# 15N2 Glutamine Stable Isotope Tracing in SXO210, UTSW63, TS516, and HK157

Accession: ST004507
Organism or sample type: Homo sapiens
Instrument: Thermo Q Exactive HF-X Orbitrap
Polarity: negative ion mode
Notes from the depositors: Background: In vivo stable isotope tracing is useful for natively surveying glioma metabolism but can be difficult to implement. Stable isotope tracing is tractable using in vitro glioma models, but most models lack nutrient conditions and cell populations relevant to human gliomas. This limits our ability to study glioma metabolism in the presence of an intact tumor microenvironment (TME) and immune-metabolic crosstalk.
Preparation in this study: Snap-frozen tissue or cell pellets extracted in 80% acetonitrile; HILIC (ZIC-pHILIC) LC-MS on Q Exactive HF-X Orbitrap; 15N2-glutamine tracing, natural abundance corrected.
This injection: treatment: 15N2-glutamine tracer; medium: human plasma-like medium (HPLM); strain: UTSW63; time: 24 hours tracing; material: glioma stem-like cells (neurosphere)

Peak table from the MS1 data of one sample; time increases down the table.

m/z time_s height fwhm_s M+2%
400.924 348 8.8e4 33 -
212.027 348 4.9e4 20 -
410.987 348 4.6e4 26 -
179.056 348 3.9e4 28 -
278.929 349 1.4e5 40 -
318.921 349 1.4e5 47 -
141.012 349 1.2e5 8 -
450.922 349 4.2e4 35 -
344.958 350 2.1e5 30 -
302.947 350 2.0e5 46 -
145.050 350 1.1e5 9 -
110.036 350 9.2e4 60 -
482.927 350 4.3e4 12 -
130.051 351 3.2e5 7 -
384.951 351 7.7e4 35 -
188.000 351 5.8e4 7 -
442.935 351 5.3e4 16 -
360.932 352 1.2e5 31 -
278.986 352 7.1e4 27 -
250.995 352 6.0e4 7 -
426.961 352 5.7e4 29 -
215.028 352 4.5e4 7 -
368.976 352 4.5e4 31 -
141.047 354 1.6e5 12 -
141.013 354 8.9e4 33 -
212.015 354 5.5e4 79 -
87.047 354 4.2e4 22 -
140.985 355 1.7e5 5 -
101.981 355 1.5e5 30 -
146.998 355 1.2e5 8 -
347.932 355 1.1e5 15 -
305.922 355 7.1e4 14 -
126.905 355 6.7e4 16 -
289.948 355 4.6e4 15 -
131.084 356 1.8e5 8 -
321.896 356 7.2e4 16 -
183.984 356 5.8e4 15 -
331.958 356 5.7e4 20 -
223.919 356 5.5e4 7 -
105.019 356 4.4e4 33 -
239.893 356 4.4e4 13 -
146.954 356 4.4e4 12 -
174.007 356 3.9e4 20 -
265.929 357 1.4e5 14 -
363.906 357 8.6e4 16 -
249.955 357 7.0e4 15 -
448.884 357 3.9e4 8 -
209.949 358 8.7e5 4 21
159.965 358 1.0e5 21 -
130.089 358 8.5e4 7 -
350.907 358 8.2e4 11 -
366.881 358 8.1e4 9 -
224.829 358 7.0e4 15 -
281.903 358 6.5e4 15 -
181.050 358 5.7e4 9 -
103.040 359 4.4e5 8 -
231.943 359 2.0e5 7 -
204.000 359 1.4e5 11 -
225.926 359 1.3e5 5 -
206.974 359 1.2e5 7 -
147.963 359 1.2e5 11 -
184.981 359 1.1e5 13 -
130.992 359 9.7e4 7 -
186.958 359 8.9e4 8 -
316.921 359 8.5e4 5 -
164.938 359 8.0e4 14 -
433.846 359 7.5e4 5 -
268.904 359 7.1e4 9 -
417.872 359 6.8e4 5 -
273.076 359 6.3e4 9 -
284.878 359 6.2e4 9 -
369.855 359 5.1e4 7 -
101.080 359 4.0e4 14 -
247.917 359 4.0e4 5 -
225.994 359 3.9e4 11 -
146.999 361 3.3e5 6 -
146.969 361 1.4e5 6 -
157.970 361 1.2e5 15 -
219.977 361 8.3e4 11 -
332.895 361 8.2e4 5 -
222.952 361 8.1e4 8 -
146.976 361 6.8e4 7 -
286.003 361 4.9e4 12 -
146.962 362 1.8e5 9 -
146.971 362 7.2e4 8 -
146.975 362 4.3e4 12 -
146.932 363 2.3e5 13 -
156.963 363 7.3e4 15 -
213.018 364 8.0e4 9 -
143.991 365 6.7e5 27 -
127.001 365 6.5e5 18 -
119.011 365 4.9e4 9 -
166.993 366 4.4e4 27 -
127.001 368 6.0e5 6 -
288.060 368 7.0e4 13 -
299.002 368 3.8e4 9 -
285.085 369 2.3e5 9 -
241.038 369 1.6e5 9 -
323.041 369 1.2e5 8 -
301.059 369 1.1e5 7 -
